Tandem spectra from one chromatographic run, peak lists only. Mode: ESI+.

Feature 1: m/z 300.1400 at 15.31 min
DOMINANT [over 70%] at m/z 282.0517, 283.2448.
MAJOR [30 to 70%] at m/z 167.9600.
MINOR [10 to 30%] at m/z 95.0340, 240.1792, 241.0640, 241.8492, 264.1995.
TRACE [up to 10%] at m/z 182.1072, 246.1852.

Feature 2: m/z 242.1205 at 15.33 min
DOMINANT [over 70%] at m/z 182.1922, 224.2323.
MAJOR [30 to 70%] at m/z 184.0288, 199.8210, 225.1275.
MINOR [10 to 30%] at m/z 98.0908, 171.0622, 183.1458, 196.0972, 201.1220.

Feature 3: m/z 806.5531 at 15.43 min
DOMINANT [over 70%] at m/z 621.3693, 650.3937.
MAJOR [30 to 70%] at m/z 537.2305, 661.4069.
MINOR [10 to 30%] at m/z 183.9986, 221.9834, 606.3589, 648.3569, 649.3375, 760.5331.

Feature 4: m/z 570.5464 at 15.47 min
DOMINANT [over 70%] at m/z 272.1772.
MAJOR [30 to 70%] at m/z 225.0935.
MINOR [10 to 30%] at m/z 254.1888, 328.2435, 496.4258, 553.3238.
TRACE [up to 10%] at m/z 120.9830, 134.9870, 149.0026, 271.2023.

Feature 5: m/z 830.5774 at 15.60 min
DOMINANT [over 70%] at m/z 645.3550, 685.3408.
MAJOR [30 to 70%] at m/z 183.9787, 684.5443, 743.3127, 812.4837.
MINOR [10 to 30%] at m/z 570.5698, 686.4289, 756.4193, 784.4838.

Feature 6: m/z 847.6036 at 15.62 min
DOMINANT [over 70%] at m/z 787.5433, 829.6894, 830.6160, 847.6144.
MAJOR [30 to 70%] at m/z 282.9789, 648.6667, 746.6302, 751.4369, 788.6074, 789.5611.

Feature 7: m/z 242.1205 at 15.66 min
DOMINANT [over 70%] at m/z 224.1709.
MAJOR [30 to 70%] at m/z 182.1350, 196.1711, 225.2082.
MINOR [10 to 30%] at m/z 199.0838, 200.0200.
TRACE [up to 10%] at m/z 137.0638, 182.9893, 197.1812, 223.2419.

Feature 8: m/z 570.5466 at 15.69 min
DOMINANT [over 70%] at m/z 272.2287.
MAJOR [30 to 70%] at m/z 225.1067, 514.2109.
MINOR [10 to 30%] at m/z 254.2253, 328.3370, 496.4973, 553.3464.
TRACE [up to 10%] at m/z 123.0133, 134.9803, 513.2133.

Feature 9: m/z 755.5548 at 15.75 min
DOMINANT [over 70%] at m/z 184.0734.
MAJOR [30 to 70%] at m/z 570.5477.
MINOR [10 to 30%] at m/z 185.0770.
TRACE [up to 10%] at m/z 95.0854, 124.9999, 225.2214, 272.2963, 299.2578, 346.3327, 359.3285.

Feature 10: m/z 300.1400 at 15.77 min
DOMINANT [over 70%] at m/z 282.1935, 283.1481.
MINOR [10 to 30%] at m/z 113.9836, 243.2469.
TRACE [up to 10%] at m/z 123.0303, 168.9367, 226.1650, 234.7552, 240.1909, 254.2068.

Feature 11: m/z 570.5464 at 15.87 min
DOMINANT [over 70%] at m/z 272.2962.
MAJOR [30 to 70%] at m/z 225.1519.
MINOR [10 to 30%] at m/z 135.0474, 328.2669, 496.4836.
TRACE [up to 10%] at m/z 121.0238, 123.1300, 137.0979, 151.0687, 172.1224.

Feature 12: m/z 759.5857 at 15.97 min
DOMINANT [over 70%] at m/z 700.5696, 701.4913, 741.6234.
MAJOR [30 to 70%] at m/z 281.0384, 592.0342, 699.7320, 742.5406, 747.8130.
MINOR [10 to 30%] at m/z 504.2390, 570.4443.

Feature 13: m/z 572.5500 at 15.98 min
DOMINANT [over 70%] at m/z 272.3063, 273.3279.
MAJOR [30 to 70%] at m/z 225.2384, 226.2043.
MINOR [10 to 30%] at m/z 135.0667, 254.3107, 255.3176, 328.3227, 329.3253, 497.5230.

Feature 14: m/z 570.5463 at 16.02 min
DOMINANT [over 70%] at m/z 272.3030.
MAJOR [30 to 70%] at m/z 225.1622, 570.5399.
MINOR [10 to 30%] at m/z 254.2487, 328.3754.
TRACE [up to 10%] at m/z 123.0858, 135.0191, 137.0553, 149.1697, 207.2374.

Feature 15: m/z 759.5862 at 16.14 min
DOMINANT [over 70%] at m/z 741.5905.
MAJOR [30 to 70%] at m/z 281.0170, 281.9926, 697.5483, 699.6230, 742.5532.
MINOR [10 to 30%] at m/z 430.1557, 504.0798, 573.8505, 729.7870.

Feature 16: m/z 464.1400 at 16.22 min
DOMINANT [over 70%] at m/z 343.0159, 361.0267.
MAJOR [30 to 70%] at m/z 431.0872.
MINOR [10 to 30%] at m/z 149.0452, 341.0172, 342.0193, 359.0276.
TRACE [up to 10%] at m/z 147.0647, 184.0694, 360.0260.

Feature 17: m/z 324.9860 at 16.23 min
DOMINANT [over 70%] at m/z 307.2442.
MINOR [10 to 30%] at m/z 167.1413, 225.1562, 249.2144, 265.2498, 267.2759, 268.1303, 279.2888.
TRACE [up to 10%] at m/z 251.2141, 264.1937.

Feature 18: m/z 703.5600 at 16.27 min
DOMINANT [over 70%] at m/z 184.0435.
MINOR [10 to 30%] at m/z 185.0525, 186.0103, 685.6082.
TRACE [up to 10%] at m/z 684.5327.

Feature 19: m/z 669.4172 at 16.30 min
DOMINANT [over 70%] at m/z 499.2402.
MAJOR [30 to 70%] at m/z 555.3051.
MINOR [10 to 30%] at m/z 171.7876, 212.9635, 244.2224, 324.9676, 341.0004, 465.5626, 476.0000, 611.3693.

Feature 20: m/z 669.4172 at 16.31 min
DOMINANT [over 70%] at m/z 611.2870.
MINOR [10 to 30%] at m/z 544.5007, 545.5201.
TRACE [up to 10%] at m/z 423.3655, 481.2527, 533.3022, 608.4694, 612.4644, 623.5613, 651.5546.

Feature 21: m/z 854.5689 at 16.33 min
DOMINANT [over 70%] at m/z 183.9685.
MINOR [10 to 30%] at m/z 759.4783, 760.4622.
TRACE [up to 10%] at m/z 503.2960, 526.3281, 568.3275, 794.3330, 795.4348, 837.5123.

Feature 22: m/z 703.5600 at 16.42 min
DOMINANT [over 70%] at m/z 184.0111.
MAJOR [30 to 70%] at m/z 184.9971.
MINOR [10 to 30%] at m/z 186.0076, 685.4980.
TRACE [up to 10%] at m/z 684.5462.

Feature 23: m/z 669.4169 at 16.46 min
DOMINANT [over 70%] at m/z 499.2356.
MAJOR [30 to 70%] at m/z 106.1222, 150.1143, 222.9993, 246.1422, 324.6940, 387.9434, 390.0327, 427.2849, 555.2979.

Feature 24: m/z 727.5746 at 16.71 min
DOMINANT [over 70%] at m/z 183.9892.
MINOR [10 to 30%] at m/z 709.5032.
TRACE [up to 10%] at m/z 668.4194.

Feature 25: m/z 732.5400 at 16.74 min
DOMINANT [over 70%] at m/z 183.9953.
MINOR [10 to 30%] at m/z 184.9699, 185.9742.

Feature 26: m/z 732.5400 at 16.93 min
DOMINANT [over 70%] at m/z 183.9770.
MINOR [10 to 30%] at m/z 184.9558, 185.9646.
TRACE [up to 10%] at m/z 591.4958, 714.4940.

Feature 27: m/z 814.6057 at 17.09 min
DOMINANT [over 70%] at m/z 631.4697.
MAJOR [30 to 70%] at m/z 146.9818.
MINOR [10 to 30%] at m/z 184.0734, 342.3078, 609.4865, 629.5409, 755.4624.
TRACE [up to 10%] at m/z 203.1785, 341.3059, 343.3094.

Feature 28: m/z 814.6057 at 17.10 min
DOMINANT [over 70%] at m/z 629.5398, 756.5308.
MAJOR [30 to 70%] at m/z 755.4899.
MINOR [10 to 30%] at m/z 627.5328, 628.5856.
TRACE [up to 10%] at m/z 631.4783, 632.5219, 796.5532.

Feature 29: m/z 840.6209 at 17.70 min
DOMINANT [over 70%] at m/z 655.5283.
MAJOR [30 to 70%] at m/z 781.4816, 782.4957.
MINOR [10 to 30%] at m/z 502.3655, 654.5070, 753.5057, 780.5562, 797.2708.
TRACE [up to 10%] at m/z 699.5979, 804.5552.

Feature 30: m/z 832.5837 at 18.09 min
DOMINANT [over 70%] at m/z 184.0085, 772.4869, 773.4634.
MINOR [10 to 30%] at m/z 648.4883, 649.4893.
TRACE [up to 10%] at m/z 647.6449, 745.4970, 771.6581, 814.6910, 815.6460.

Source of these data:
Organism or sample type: Homo sapiens
Mass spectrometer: LTQ Velos ETD
Preparation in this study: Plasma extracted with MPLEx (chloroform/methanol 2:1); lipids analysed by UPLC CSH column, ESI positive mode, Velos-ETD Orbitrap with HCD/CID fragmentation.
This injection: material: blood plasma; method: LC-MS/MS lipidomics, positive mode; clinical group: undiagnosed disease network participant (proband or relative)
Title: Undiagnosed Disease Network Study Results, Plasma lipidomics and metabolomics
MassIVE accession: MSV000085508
